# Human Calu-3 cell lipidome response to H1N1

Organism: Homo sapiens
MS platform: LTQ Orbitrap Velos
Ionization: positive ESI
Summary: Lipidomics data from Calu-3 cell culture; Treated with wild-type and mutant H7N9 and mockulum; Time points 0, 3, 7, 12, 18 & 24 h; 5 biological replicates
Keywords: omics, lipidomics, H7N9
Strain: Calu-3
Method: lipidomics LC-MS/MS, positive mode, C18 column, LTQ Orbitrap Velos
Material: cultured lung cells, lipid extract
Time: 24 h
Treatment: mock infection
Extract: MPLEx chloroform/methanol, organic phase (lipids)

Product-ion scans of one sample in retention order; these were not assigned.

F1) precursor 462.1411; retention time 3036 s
[430.0827, 31]
[420.7417, 5]
[414.8724, 8]
[360.0243, 100]
[359.0229, 36]
[342.0137, 78]
[341.0117, 22]
[338.7832, 5]
[328.6667, 5]
[317.3551, 6]
[179.1568, 5]
[158.0722, 6]
[149.0427, 29]

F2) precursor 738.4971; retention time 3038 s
[640.4362, 3]
[597.4802, 71]
[365.2644, 5]
[330.2752, 7]
[311.2546, 71]
[269.2235, 4]
[237.2185, 10]
[219.2078, 4]
[203.1768, 12]
[185.0746, 5]
[184.0711, 100]
[149.1307, 4]
[147.1152, 3]
[137.1307, 3]
[135.1153, 9]
[133.0997, 8]
[131.0840, 3]
[123.1155, 4]
[121.0999, 10]
[119.0842, 9]
[117.0685, 3]
[109.1000, 5]
[107.0844, 5]
[105.0688, 6]
[97.1002, 4]
[95.0846, 10]
[93.0689, 5]
[91.0533, 7]

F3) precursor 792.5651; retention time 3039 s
[774.8054, 9]
[761.7208, 6]
[750.7852, 8]
[722.6121, 6]
[671.6022, 5]
[651.3459, 8]
[644.5051, 7]
[641.8184, 5]
[616.9584, 7]
[609.6373, 15]
[608.1754, 7]
[599.8232, 10]
[597.0123, 6]
[556.5862, 6]
[524.4261, 7]
[459.1600, 5]
[438.2601, 6]
[435.1629, 7]
[428.9055, 5]
[419.2960, 7]
[412.8594, 7]
[373.7532, 5]
[351.0331, 7]
[349.3290, 8]
[340.4185, 7]
[274.3446, 6]
[184.0116, 100]
[162.8873, 6]

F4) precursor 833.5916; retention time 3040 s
[816.8340, 100]
[815.7532, 37]
[811.3265, 40]
[801.5549, 60]
[779.7731, 38]
[769.9736, 40]
[763.6112, 67]
[723.9606, 89]
[717.0599, 90]
[665.4489, 53]
[638.4414, 43]
[628.4913, 98]
[623.4175, 81]
[612.2807, 34]
[535.6294, 56]
[534.2155, 35]
[512.0204, 50]
[497.1881, 41]
[484.4477, 51]
[464.0687, 38]
[449.2342, 55]
[404.8699, 92]
[303.3525, 35]
[288.8925, 39]
[279.9738, 48]
[273.0419, 61]
[185.9634, 68]
[183.9578, 93]

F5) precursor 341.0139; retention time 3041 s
[341.0141, 100]
[324.9825, 34]
[285.2769, 1]
[123.1155, 1]
[109.1001, 1]
[97.1002, 1]
[95.0846, 2]

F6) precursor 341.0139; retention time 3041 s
[329.8587, 2]
[325.9729, 14]
[325.0061, 100]
[323.2221, 7]
[299.3561, 4]
[285.3077, 4]
[284.2866, 2]
[280.2928, 2]
[277.2242, 4]
[275.2576, 3]
[267.2273, 5]
[257.2539, 3]
[251.0397, 3]
[244.0196, 2]
[242.3008, 2]
[182.9478, 2]
[153.1214, 2]
[124.0884, 3]

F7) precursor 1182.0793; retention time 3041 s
[1180.4573, 33]
[1172.4124, 46]
[1164.9373, 100]
[1162.7798, 30]
[1137.7065, 27]
[1120.4071, 23]
[1110.6086, 22]
[1092.9791, 29]
[1084.3409, 30]
[1068.4426, 29]
[1035.7836, 30]
[1005.8137, 21]
[914.5024, 22]
[911.5654, 30]
[893.7955, 22]
[790.0477, 22]
[701.0459, 63]
[698.9856, 24]
[677.2476, 33]
[633.8204, 36]
[620.5112, 23]
[601.1212, 45]
[589.4756, 24]
[555.4586, 26]
[544.5535, 23]
[502.0976, 23]
[378.0104, 22]
[345.3997, 22]

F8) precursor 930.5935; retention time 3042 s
[924.5956, 12]
[912.7272, 100]
[911.7114, 16]
[895.8198, 15]
[894.7672, 26]
[872.5408, 16]
[843.6733, 11]
[824.1377, 14]
[818.8899, 20]
[785.3732, 15]
[768.4941, 14]
[757.7845, 9]
[703.3386, 11]
[671.9315, 8]
[660.7349, 13]
[607.2963, 10]
[604.5322, 9]
[593.3011, 11]
[586.5734, 10]
[570.6140, 22]
[559.4380, 9]
[481.5276, 15]
[384.4239, 8]
[375.9839, 13]
[365.8511, 8]
[343.2752, 10]
[304.1769, 12]
[286.9914, 14]

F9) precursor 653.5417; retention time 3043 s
[653.5417, 100]
[367.3159, 19]
[267.2646, 8]
[201.1611, 12]
[173.1302, 10]
[161.1304, 10]
[159.1148, 16]
[157.0993, 7]
[147.1150, 15]
[145.0993, 29]
[143.0839, 10]
[137.1307, 10]
[135.1152, 14]
[133.0995, 25]
[131.0840, 37]
[129.0685, 10]
[123.1155, 18]
[121.0997, 22]
[119.0842, 35]
[117.0686, 29]
[111.1157, 11]
[109.1000, 41]
[107.0843, 21]
[105.0688, 31]
[97.1001, 21]
[95.0845, 65]
[93.0689, 30]
[91.0533, 45]

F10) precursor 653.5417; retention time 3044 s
[644.9794, 4]
[635.4821, 3]
[580.7586, 4]
[561.4296, 4]
[369.3074, 24]
[368.0964, 4]
[367.3206, 100]
[351.3523, 4]
[341.2981, 29]
[313.1276, 9]
[291.2766, 4]
[267.3192, 6]
[227.1733, 4]
[215.1887, 5]
[213.1327, 7]
[203.1834, 4]
[201.1184, 7]
[199.0804, 4]
[197.2064, 4]
[187.1876, 5]
[185.1098, 6]
[173.1237, 4]
[171.1048, 5]
[169.0454, 4]
[161.0854, 5]
[159.0740, 9]
[155.0047, 4]
[145.0461, 4]

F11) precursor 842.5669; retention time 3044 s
[836.6426, 45]
[835.0128, 31]
[788.3630, 31]
[787.4000, 30]
[753.6410, 37]
[748.7448, 54]
[746.7234, 50]
[739.2327, 29]
[736.7754, 32]
[695.0092, 92]
[659.9336, 44]
[624.5977, 78]
[586.3177, 42]
[572.7140, 32]
[567.4884, 57]
[555.5319, 42]
[544.3611, 30]
[488.3510, 42]
[466.7748, 55]
[420.4294, 46]
[357.7431, 87]
[336.2462, 41]
[284.0884, 39]
[278.8691, 100]
[264.2026, 57]
[237.0307, 37]
[216.0248, 32]
[189.1035, 31]

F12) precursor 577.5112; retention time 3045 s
[577.5119, 100]
[341.3028, 3]
[313.2693, 6]
[267.2648, 2]
[265.2495, 19]
[247.2391, 9]
[239.2339, 13]
[237.2181, 9]
[219.2087, 5]
[165.1610, 5]
[163.1461, 7]
[153.1251, 2]
[151.1461, 7]
[149.1305, 15]
[137.1308, 14]
[135.1152, 29]
[125.1310, 5]
[123.1154, 31]
[121.0997, 34]
[113.0944, 2]
[111.1157, 18]
[109.0999, 59]
[107.0843, 11]
[99.0792, 3]
[97.1001, 34]
[97.0638, 3]
[95.0845, 75]
[93.0688, 10]

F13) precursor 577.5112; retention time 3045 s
[521.5251, 6]
[503.5606, 24]
[341.3248, 41]
[321.3260, 20]
[313.2151, 58]
[295.2716, 6]
[293.2818, 9]
[268.2334, 4]
[267.2603, 28]
[266.2249, 18]
[265.1803, 100]
[249.2966, 5]
[247.2693, 27]
[240.2763, 4]
[239.2128, 43]
[238.2683, 4]
[237.1884, 40]
[221.1856, 10]
[219.2184, 8]
[179.1174, 6]
[163.0098, 4]
[153.0471, 5]
[151.1375, 8]
[149.0747, 17]
[137.0332, 14]
[135.0816, 9]
[123.0954, 9]
[121.0615, 4]

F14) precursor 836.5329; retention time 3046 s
[818.8091, 100]
[812.4309, 10]
[788.0015, 11]
[782.7059, 9]
[780.2936, 21]
[755.4431, 17]
[754.1151, 9]
[750.9374, 41]
[749.5024, 9]
[689.6233, 27]
[678.1799, 12]
[651.7625, 25]
[634.7185, 24]
[621.0298, 10]
[592.3595, 8]
[574.5156, 22]
[476.2281, 10]
[461.4401, 9]
[422.0678, 12]
[412.2043, 20]
[407.1598, 8]
[388.7005, 8]
[373.9637, 10]
[298.8403, 8]
[185.1011, 17]
[184.0110, 9]
[175.0649, 10]
[166.1154, 15]

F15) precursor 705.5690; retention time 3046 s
[687.6075, 14]
[186.0292, 10]
[185.0164, 26]
[184.0455, 100]

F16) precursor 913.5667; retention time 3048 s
[735.4159, 5]
[732.7943, 7]
[688.4583, 6]
[653.5417, 54]
[631.5480, 14]
[416.1358, 6]
[387.2873, 8]
[369.2743, 98]
[349.0017, 5]
[341.3014, 46]
[325.9631, 7]
[313.2487, 50]
[295.2395, 13]
[285.0191, 12]
[284.0183, 20]
[283.0150, 55]
[236.7413, 6]
[201.1609, 8]
[199.1442, 8]
[185.0764, 7]
[184.0709, 100]
[173.1291, 7]
[162.8250, 6]
[145.0981, 8]
[144.8406, 5]
[108.8557, 5]
[108.1051, 5]

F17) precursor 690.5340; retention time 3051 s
[672.6549, 7]
[629.6760, 2]
[544.7154, 3]
[508.6853, 8]
[452.1337, 4]
[295.2582, 3]
[184.0623, 100]

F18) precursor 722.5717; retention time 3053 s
[705.2053, 53]
[698.8811, 17]
[694.6464, 22]
[686.2354, 9]
[648.3663, 12]
[617.0966, 14]
[610.4895, 11]
[596.3718, 7]
[588.5516, 24]
[511.2808, 8]
[497.4805, 13]
[462.7052, 60]
[437.2950, 13]
[429.0941, 10]
[417.4345, 7]
[386.3737, 8]
[324.2451, 9]
[313.7386, 13]
[299.1546, 24]
[277.8890, 7]
[231.1423, 11]
[220.9830, 8]
[209.2489, 9]
[188.0438, 13]
[186.0018, 7]
[185.0219, 9]
[183.9909, 100]
[162.0792, 7]

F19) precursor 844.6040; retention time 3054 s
[521.5053, 9]
[520.5027, 3]
[505.5113, 8]
[504.5076, 3]
[503.4956, 5]
[491.4954, 3]
[283.2791, 9]
[282.2758, 14]
[265.2689, 64]
[264.2655, 100]
[256.2606, 3]
[253.2690, 8]
[252.2657, 14]

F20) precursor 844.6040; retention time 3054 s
[683.6337, 12]
[682.7548, 3]
[521.5679, 100]
[520.5849, 35]
[505.5881, 20]
[503.5567, 95]
[502.5745, 39]
[491.5921, 4]
[490.4989, 3]
[282.3256, 2]
[265.2451, 43]
[264.2653, 65]
[256.2584, 3]

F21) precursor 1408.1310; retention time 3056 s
[888.6333, 28]
[887.6544, 76]
[886.6539, 44]
[718.5790, 4]
[717.5693, 3]
[705.5824, 28]
[704.5922, 100]
[703.6241, 77]
[686.6388, 3]
[685.6249, 3]

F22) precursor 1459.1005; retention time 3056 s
[940.4165, 3]
[939.6257, 100]
[938.5011, 2]
[886.7156, 2]
[859.6285, 2]
[770.6512, 7]
[756.5430, 80]
[717.5576, 4]
[703.5984, 50]

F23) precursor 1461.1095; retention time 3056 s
[941.6406, 37]
[940.6375, 100]
[939.6339, 51]
[772.6588, 3]
[771.5973, 9]
[770.5353, 5]
[758.5818, 24]
[757.5875, 71]
[756.5942, 59]
[718.6438, 3]
[705.6084, 13]
[704.6122, 46]
[703.6174, 46]
[686.5574, 2]

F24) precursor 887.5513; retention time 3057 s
[341.3027, 3]
[283.0143, 4]
[185.0744, 11]
[184.0709, 100]
[124.9988, 2]
[104.1060, 5]

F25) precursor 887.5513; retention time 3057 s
[869.7100, 7]
[772.3745, 2]
[771.6000, 3]
[756.4363, 3]
[731.2701, 3]
[704.7389, 6]
[627.5877, 100]
[609.6919, 2]
[604.6168, 2]
[563.7181, 3]
[496.2962, 3]
[365.2242, 3]
[343.2223, 5]
[341.3221, 2]
[310.3431, 2]
[283.9582, 3]
[282.9988, 3]
[277.9454, 3]
[184.0590, 3]

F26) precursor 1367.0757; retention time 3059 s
[886.6228, 4]
[847.6168, 73]
[717.6633, 3]
[703.6176, 50]
[678.6379, 8]
[664.5353, 100]

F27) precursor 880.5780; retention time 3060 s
[870.5710, 41]
[863.1786, 100]
[853.3744, 61]
[846.1527, 49]
[839.1290, 25]
[821.6184, 62]
[803.6141, 25]
[793.7205, 26]
[751.4757, 89]
[747.6455, 55]
[735.5956, 18]
[719.6455, 29]
[717.5438, 41]
[637.5471, 36]
[626.2028, 54]
[588.7053, 25]
[573.6785, 22]
[567.3976, 23]
[526.7293, 18]
[453.2798, 42]
[450.2480, 25]
[401.9998, 31]
[305.1584, 25]
[302.9413, 22]
[249.1311, 19]
[227.1233, 32]
[213.1798, 38]
[185.2399, 32]

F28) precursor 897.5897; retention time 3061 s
[881.5461, 11]
[880.4288, 49]
[868.4159, 29]
[862.5886, 16]
[850.4811, 17]
[843.9852, 8]
[825.5066, 20]
[813.2988, 19]
[806.1472, 9]
[755.9640, 25]
[753.8910, 22]
[731.4666, 14]
[720.5326, 9]
[718.7061, 8]
[714.5582, 16]
[712.5325, 19]
[692.7766, 11]
[655.5763, 22]
[642.4222, 20]
[637.6086, 100]
[612.4360, 32]
[586.3053, 15]
[482.3365, 18]
[472.1985, 13]
[389.4586, 12]
[337.3020, 12]
[219.9148, 8]
[196.8718, 13]

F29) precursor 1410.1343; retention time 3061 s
[186.0750, 11]
[185.0743, 22]
[184.0708, 100]
[124.9982, 5]

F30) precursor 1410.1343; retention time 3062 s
[1351.2032, 3]
[890.6863, 34]
[889.7001, 64]
[888.7643, 69]
[887.6776, 30]
[886.6783, 6]
[720.6512, 3]
[719.6089, 4]
[718.6896, 3]
[707.7150, 25]
[706.6206, 70]
[705.6180, 100]
[704.6044, 76]
[703.6675, 26]
[687.6405, 2]
[686.7996, 2]
